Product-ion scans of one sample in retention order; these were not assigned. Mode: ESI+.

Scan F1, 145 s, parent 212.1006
strong (>30%): 105.0339 149.0596
medium (5-30%): 77.0385 95.0499 106.0379 150.0637
weak (<5%): 84.9602 133.9777 151.0397 176.9786

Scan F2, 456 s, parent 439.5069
strong (>30%): 438.5046 439.5069
weak (<5%): 438.4189

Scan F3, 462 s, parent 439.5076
strong (>30%): 438.5054
medium (5-30%): 439.5097

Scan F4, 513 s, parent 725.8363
strong (>30%): 725.8315
medium (5-30%): 184.0736 226.9530 320.8646 409.2632 438.2959

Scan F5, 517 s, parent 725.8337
strong (>30%): 725.8321
medium (5-30%): 226.9456 252.8784 320.8654 380.2522 438.2881 467.3065 621.4253 679.4493
weak (<5%): 388.8474 447.2897

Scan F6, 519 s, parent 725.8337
strong (>30%): 725.8322
medium (5-30%): 184.0712
weak (<5%): 320.8656 346.7875 388.8528 409.2701 438.2721 563.3780 706.1407

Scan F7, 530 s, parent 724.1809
strong (>30%): 117.0928 158.9667 175.1322 184.0746 226.9507 252.8779 320.8655 380.2501 388.8543 389.2487 409.2736 438.2891 447.2923 467.3190 496.3324 505.3276 525.3632 554.3688 563.3737 621.4116 679.4775

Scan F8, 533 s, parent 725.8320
strong (>30%): 725.8333
weak (<5%): 175.1350 184.0688 216.9251 226.9532 252.8772 313.1975 320.8700 351.2238 371.2390 389.2498 409.2712 438.2877 438.7878 447.3005 467.3135 496.3200 525.3475 525.8531 679.4569 706.4777 724.2515

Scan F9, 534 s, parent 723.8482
strong (>30%): 157.1239 184.0735 186.1233 226.9538 351.2239 371.2478 380.7484 389.2561 409.7761 438.2910 447.3012 467.3122 467.8078 495.3242 496.3333 505.3390 525.3494 554.8721 564.3687

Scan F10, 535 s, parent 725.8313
strong (>30%): 725.8331
medium (5-30%): 525.3539
weak (<5%): 117.0943 175.1338 216.9225 226.9532 252.8774 320.8636 371.2470 380.2473 388.8550 389.2465 400.7630 409.2689 438.2870 447.2950 467.3099 467.8138 496.3300 505.3433 583.3978 679.4589

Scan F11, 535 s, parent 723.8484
strong (>30%): 90.9774 99.0816 158.9636 184.0749 186.1261 215.1448 226.9481 252.8808 313.1998 389.2527 409.2650 409.7711 438.2906 467.3139 467.8122 496.3311 496.8307 505.3291 525.3612 554.3704 679.4513 721.4846

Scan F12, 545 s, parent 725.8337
strong (>30%): 725.8336
weak (<5%): 117.0911 175.1308 226.9503 233.1765 313.1959 320.8667 351.2278 380.2444 389.2530 409.2688 438.2870 447.2914 467.3114 467.8094 496.3324 525.3560 554.3698 583.3883 621.4194 679.4653 724.2505

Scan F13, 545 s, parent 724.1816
strong (>30%): 158.9645 184.0724 226.9541 320.8663 351.2312 380.2482 389.2531 409.2684 438.2883 438.7906 447.2896 448.2875 467.3112 467.8125 496.3275 496.8287 505.3367 525.3546 525.8526 554.8625 564.3762 679.4703

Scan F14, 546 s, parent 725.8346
strong (>30%): 725.8334
weak (<5%): 117.0917 157.1060 186.1255 320.8634 351.2295 371.2430 380.2506 389.2578 409.2636 409.7700 438.2911 438.7860 447.2953 467.3063 496.3304 496.8289 525.3560 554.3694 583.9026 621.4130 680.4713

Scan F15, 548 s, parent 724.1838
strong (>30%): 117.0914 175.1328 184.0753 226.9553 252.8760 320.8625 380.2498 380.7514 389.2510 409.2700 438.2864 438.7955 447.2893 467.3110 496.3317 496.8385 505.3375 525.3503 554.3739 583.3925 621.4218 679.4578

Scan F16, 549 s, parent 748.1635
strong (>30%): 725.4980 725.8331 726.1697
medium (5-30%): 158.9642 184.0728 200.9553 226.9495 270.9753 726.5004 726.8357
weak (<5%): 117.0918

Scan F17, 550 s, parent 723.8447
strong (>30%): 99.0819 117.0917 184.0737 186.1246 226.9538 252.8750 380.2419 389.2544 409.2681 409.7736 438.2879 438.7901 447.2934 467.3057 467.8102 496.3283 505.3369 525.3486 563.3738 621.4169 679.4661 680.4623

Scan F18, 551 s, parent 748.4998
strong (>30%): 725.4992 725.8332 726.1682 726.5023
medium (5-30%): 158.9632 184.0707 200.9519 216.9218 226.9519 270.9778 725.6810 726.0081 726.8374 727.1640 745.5160 748.4955

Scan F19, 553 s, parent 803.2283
strong (>30%): 803.2239
medium (5-30%): 90.9786 129.9873 158.9643 226.9512 351.2203 438.2905 467.3145 496.3405
weak (<5%): 184.0710 265.9600 362.9285 414.7737 430.9131 438.7876 525.3542 563.3761 725.4938 725.8436 795.5628

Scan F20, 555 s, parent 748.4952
strong (>30%): 725.4985 725.8297 726.1656 726.5008
medium (5-30%): 158.9644 184.0711 200.9543 226.9546 726.8374 727.1714 745.1752 745.5217

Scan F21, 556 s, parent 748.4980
strong (>30%): 725.4972 725.8345 726.1662
medium (5-30%): 158.9641 200.9516 226.9516 336.9297 725.5952 726.5025 726.8332 744.8485 745.1906 748.4904
weak (<5%): 129.9855 216.9207 320.8644 414.7768 725.3788 745.4677

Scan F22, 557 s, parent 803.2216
strong (>30%): 226.9535 803.2274
medium (5-30%): 158.9636 362.9304
weak (<5%): 90.9765 184.0810 380.2487 389.2613 409.2635 438.7982 447.2905 496.3301 525.3484 554.3790 726.1597 737.5081 784.2781 786.5563 801.3051 801.5494

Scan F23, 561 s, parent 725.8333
strong (>30%): 725.8340
weak (<5%): 117.0916 186.1246 351.2265 380.2484 389.2521 409.2661 438.2868 438.7938 447.2938 467.3080 467.8078 496.3319 496.8311 505.3354 525.3500 525.8549 554.3700 554.8745 583.3956 621.4179 679.4582

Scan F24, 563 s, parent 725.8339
strong (>30%): 725.8333
weak (<5%): 117.0920 186.1248 226.9519 351.2265 371.2423 380.2470 389.2534 409.2708 409.7714 438.2934 438.7895 447.2918 467.3115 467.8115 496.3288 505.3352 525.3486 554.3755 563.3774 621.4188 679.4598

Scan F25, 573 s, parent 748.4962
strong (>30%): 725.4996 725.8339 726.1674 726.5022
medium (5-30%): 158.9654 200.9532 226.9517 726.8367 727.1763 744.8413 745.1811 745.5094 745.8513
weak (<5%): 748.4959

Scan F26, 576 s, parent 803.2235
strong (>30%): 803.2239
medium (5-30%): 158.9636 226.9514 362.9273
weak (<5%): 265.9612 294.9405 409.2633 438.2963 467.3090 467.8118 496.3361 496.8326 525.3461 554.3618 554.8742 583.3906 641.4335 679.4566 725.8329 801.0540 801.2891 801.5424

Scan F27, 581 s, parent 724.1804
strong (>30%): 157.1209 216.9226 226.9530 252.8776 380.2467 388.8540 389.2527 409.2657 409.7701 438.2835 438.7895 447.2982 467.3139 467.8143 496.3294 496.8318 505.3400 554.8842 563.3765 583.3921 621.4211 679.4616

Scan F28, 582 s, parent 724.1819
strong (>30%): 117.0928 158.9667 175.1335 216.9246 226.9513 389.2545 409.2662 409.7630 438.2898 438.7886 447.2888 467.3150 467.8126 496.3285 505.3355 525.3553 554.3745 563.3776 583.3895 621.4214 679.4557 721.1573

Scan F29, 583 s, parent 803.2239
strong (>30%): 803.2232
medium (5-30%): 158.9652 226.9513 362.9272
weak (<5%): 99.0806 186.1256 265.9625 273.1888 294.9399 409.2725 430.9197 438.2898 496.3259 496.8351 525.3527 525.8535 554.3710 679.4533 725.4962 725.8289 801.2962 801.5502

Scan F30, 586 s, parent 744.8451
strong (>30%): 725.4996 725.8336 726.1688 744.8463
medium (5-30%): 158.9633 200.9542 226.9520 265.9615 726.5042 726.8369
weak (<5%): 117.0922 129.9889 380.2521 438.2916 467.2993 496.3346 525.3490 725.7376 737.5059 742.7615 743.0024 743.2642

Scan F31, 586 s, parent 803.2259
strong (>30%): 803.2236
medium (5-30%): 158.9646 226.9533 801.5444
weak (<5%): 90.9769 117.0922 216.9211 265.9639 362.9276 409.2659 430.9126 467.3091 496.3335 525.3514 525.8476 554.8763 744.8351 745.1854 745.5107 795.5468 801.0438 801.2983

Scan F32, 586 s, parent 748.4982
strong (>30%): 725.8299 744.8469 745.1812 745.5164 745.8494
medium (5-30%): 226.9517 725.5013 726.1647 726.5019 746.1850 746.5248

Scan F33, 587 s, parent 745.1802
strong (>30%): 725.8337 745.1813
medium (5-30%): 226.9518 265.9640 725.4964 726.1715 726.5037
weak (<5%): 129.9865 200.9526 270.9817 380.2484 409.2708 438.2984 496.3335 525.3489 583.3937 725.7352 726.2370 726.8381 737.5035 742.7562 743.0029

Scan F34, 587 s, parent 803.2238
strong (>30%): 803.2230
medium (5-30%): 158.9642 226.9529 362.9266 801.3177
weak (<5%): 90.9776 265.9637 380.2448 409.2648 438.2874 447.2943 467.3061 496.3296 525.3532 525.8513 641.4368 679.4526 744.8396 745.1829 745.5193 795.5432 801.5464

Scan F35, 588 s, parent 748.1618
strong (>30%): 744.8472 745.1806 745.5143 745.8508
medium (5-30%): 226.9500 725.5002 725.8336 726.1674 746.1834 746.5221
weak (<5%): 726.5015

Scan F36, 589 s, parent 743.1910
strong (>30%): 158.9668 226.9501 265.9631 725.4935 725.8313 726.1719 740.0029 740.2475 740.4958
medium (5-30%): 129.9879 186.1244 200.9545 320.8619 438.2844 447.2958 496.3365 563.3798 621.4169 726.5013 727.9030 737.5146 739.5090

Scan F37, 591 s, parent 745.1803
strong (>30%): 745.1816
medium (5-30%): 725.4989 725.8339 726.1658
weak (<5%): 117.0918 158.9657 200.9532 226.9536 265.9625 273.1863 380.2474 389.2531 409.2723 409.7697 438.2942 438.7895 447.2915 467.3125 679.4632 725.7406 726.4935 742.7714

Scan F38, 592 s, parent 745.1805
strong (>30%): 745.1806
medium (5-30%): 725.4933 725.8329
weak (<5%): 158.9651 200.9531 226.9532 265.9621 320.8673 380.2462 409.2697 438.2914 438.7914 447.2920 467.3097 496.3263 621.4171 679.4651 726.1649 726.5054 737.5074 742.7607 743.0121

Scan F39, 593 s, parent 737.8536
strong (>30%): 226.9528
medium (5-30%): 117.0922 158.9650 186.1260 265.9616 294.9364 351.2270 362.9256 409.2693 409.7692 438.2917 467.3091 467.8102 496.3308 496.8296 525.3463 554.3730 612.4222 734.8342 735.1764 735.5007 735.8265

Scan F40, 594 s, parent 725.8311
strong (>30%): 725.8352
medium (5-30%): 226.9514 724.2529
weak (<5%): 117.0922 158.9656 216.9245 218.9168 252.8761 265.9664 320.8637 352.8899 380.2513 388.8469 389.2496 409.2664 438.2942 438.7913 447.2923 467.3099 496.3262 525.3503 723.9999

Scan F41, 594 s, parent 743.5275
strong (>30%): 129.9872 158.9648 226.9528 265.9605 389.2499 438.2864 467.3134 496.3323 525.3471 725.4974 725.8293 726.1681 737.5049 739.9940 740.2470 740.4909 740.7482
medium (5-30%): 200.9531 342.2191 409.2746 447.2928 679.4617

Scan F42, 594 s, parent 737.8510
strong (>30%): 226.9516
medium (5-30%): 90.9768 158.9661 175.1334 233.1786 265.9626 351.2275 409.2681 429.2851 438.2930 447.2927 467.3108 467.8137 496.3365 496.8326 505.3311 525.3557 554.3756 583.3934 734.8465 735.1552 735.5119

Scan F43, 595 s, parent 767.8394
strong (>30%): 226.9527 744.8465 745.1827 745.5151
medium (5-30%): 158.9638 294.9395 362.9247 430.9134 725.4946 726.1586 745.8467 746.1866 746.5123 751.2524 751.7520 756.7055 764.5291 764.7745 765.0228 765.5067 765.7111 766.1115

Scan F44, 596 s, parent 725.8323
strong (>30%): 725.8341
medium (5-30%): 226.9542 320.8641 724.2522
weak (<5%): 117.0915 158.9635 216.9242 252.8839 265.9660 380.2446 389.2447 409.2726 438.2818 438.8018 447.2935 467.8058 496.3248 525.3561 583.3964 612.4114 681.7125 724.0154

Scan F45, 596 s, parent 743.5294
strong (>30%): 158.9648 226.9510 265.9635 380.2473 380.7521 389.2528 409.2665 438.2892 438.7889 467.3117 496.3282 554.3741 621.4185 725.4912 725.8350 737.5006 739.9908 740.2385 740.4918
medium (5-30%): 200.9544 447.2941 741.0049

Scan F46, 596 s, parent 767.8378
strong (>30%): 226.9526 744.8450 745.1821 745.5162 745.8534
medium (5-30%): 158.9642 294.9408 362.9296 430.9132 725.5052 746.1808 750.9980 764.5218 764.7759 765.0257 765.2778 765.5164 765.7211 765.9036 766.3085
weak (<5%): 745.6673 757.1131

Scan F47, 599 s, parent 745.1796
strong (>30%): 745.1812
weak (<5%): 226.9523 265.9643 380.2479 389.2557 409.2668 438.2913 447.2971 467.3057 467.8098 496.3293 505.3348 525.3539 554.3727 563.3682 621.4154 679.4642 725.4929 725.8356 726.1655 726.5054 737.5038

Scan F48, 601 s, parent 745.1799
strong (>30%): 745.1801
weak (<5%): 226.9515 265.9617 380.2456 389.2530 409.2672 438.2872 438.7918 447.2906 467.3071 467.8151 496.3293 505.3344 525.3538 525.8564 554.3760 554.8727 621.4197 679.4610 725.5000 725.8318 743.0093

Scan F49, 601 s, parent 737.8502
strong (>30%): 226.9516 438.2890 467.3109 525.3491
medium (5-30%): 117.0916 158.9639 265.9622 380.2467 389.2498 409.2689 409.7653 438.7931 447.2936 467.8078 496.3294 505.3319 525.8631 554.3761 583.3987 621.4167 679.4622 735.5042

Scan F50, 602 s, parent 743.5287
strong (>30%): 158.9658 226.9533 265.9636 389.2520 409.2673 409.7718 438.2881 438.7862 447.2954 467.3120 467.8155 496.3300 505.3378 525.3534 554.3757 621.4143 679.4685 725.4953 737.5012 739.9972 740.2466 740.4998

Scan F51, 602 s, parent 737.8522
strong (>30%): 226.9510 409.2706 438.2885 467.3117
medium (5-30%): 117.0922 158.9641 186.1256 265.9630 380.2486 389.2554 409.7728 429.2849 438.7929 447.2952 467.8092 496.3302 496.8331 505.3392 525.3527 554.3828 583.3923 735.1660

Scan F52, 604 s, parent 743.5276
strong (>30%): 117.0907 226.9527 265.9641 380.2519 389.2528 409.2666 438.2876 438.7868 447.2964 467.3097 496.3285 496.8315 505.3351 525.3528 554.3724 563.3790 621.4173 737.5013 740.0020 740.2408 740.4933
medium (5-30%): 679.4547

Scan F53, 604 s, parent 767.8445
strong (>30%): 226.9532 744.8481 745.1820 745.5167 745.8530
medium (5-30%): 90.9766 158.9650 362.9282 746.1863 746.5158 764.5159
weak (<5%): 430.9132

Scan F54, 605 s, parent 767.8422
strong (>30%): 226.9517 744.8476 745.1821 745.5170 745.8491
medium (5-30%): 158.9658 362.9278 746.1821
weak (<5%): 430.9137 764.5289 764.7684

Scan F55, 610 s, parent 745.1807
strong (>30%): 745.1810
weak (<5%): 186.1250 226.9515 265.9648 380.2471 389.2505 409.2694 438.2888 438.7871 447.2944 467.3103 467.8129 496.3327 496.8303 505.3347 525.3545 525.8534 554.3718 563.3788 621.4171 679.4606 737.5021

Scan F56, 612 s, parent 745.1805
strong (>30%): 745.1810
weak (<5%): 226.9521 351.2237 380.2492 389.2490 409.2701 438.2909 438.7924 447.2932 467.3099 467.8116 496.3314 496.8327 505.3336 525.3520 525.8510 554.3681 563.3758 583.3927 621.4156 679.4598 737.4996

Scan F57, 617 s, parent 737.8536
strong (>30%): 226.9524 351.2260 409.2698 438.2902 467.3116 496.3334
medium (5-30%): 117.0907 158.9641 175.1338 313.2006 380.2487 389.2485 409.7698 438.7932 447.2949 467.8137 496.8289 505.3332 525.3514 554.3777 621.4196 679.4608

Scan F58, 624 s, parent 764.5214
strong (>30%): 744.8472 745.1813 745.5157 764.5273
medium (5-30%): 158.9650 226.9525 745.8507 746.1837
weak (<5%): 216.9213 748.0997

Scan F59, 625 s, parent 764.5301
strong (>30%): 744.8453 745.1793 745.5142 764.5261
medium (5-30%): 158.9647 216.9235 226.9522 745.8478 746.1867

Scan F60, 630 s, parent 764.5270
strong (>30%): 744.8470 745.1809 745.5140 764.5293
medium (5-30%): 158.9654 216.9239 226.9519 745.8510 746.1828
weak (<5%): 746.5275

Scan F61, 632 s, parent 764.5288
strong (>30%): 744.8457 745.1816 745.5146 764.5279
medium (5-30%): 158.9665 216.9207 226.9523 745.8480 746.1809
weak (<5%): 218.9213 265.9612 389.2558 467.3088

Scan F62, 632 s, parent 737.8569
strong (>30%): 226.9524
medium (5-30%): 90.9769 158.9662 175.1346 265.9637 294.9406 362.9253 380.2468 389.2505 409.2685 438.2901 447.2918 467.3116 467.8119 496.3311 496.8369 525.3534 554.3654 563.3716 583.3888 612.4155 718.2305

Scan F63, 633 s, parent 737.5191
strong (>30%): 226.9527
medium (5-30%): 90.9784 129.9886 158.9651 265.9664 351.2162 362.9313 380.2423 409.2661 438.2876 438.7895 447.2920 467.3105 467.8055 496.3266 496.8295 505.3383 525.3533 554.3713 718.2218 718.4792 718.7413

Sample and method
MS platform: impact
Method: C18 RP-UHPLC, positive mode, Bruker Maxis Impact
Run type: blank
Data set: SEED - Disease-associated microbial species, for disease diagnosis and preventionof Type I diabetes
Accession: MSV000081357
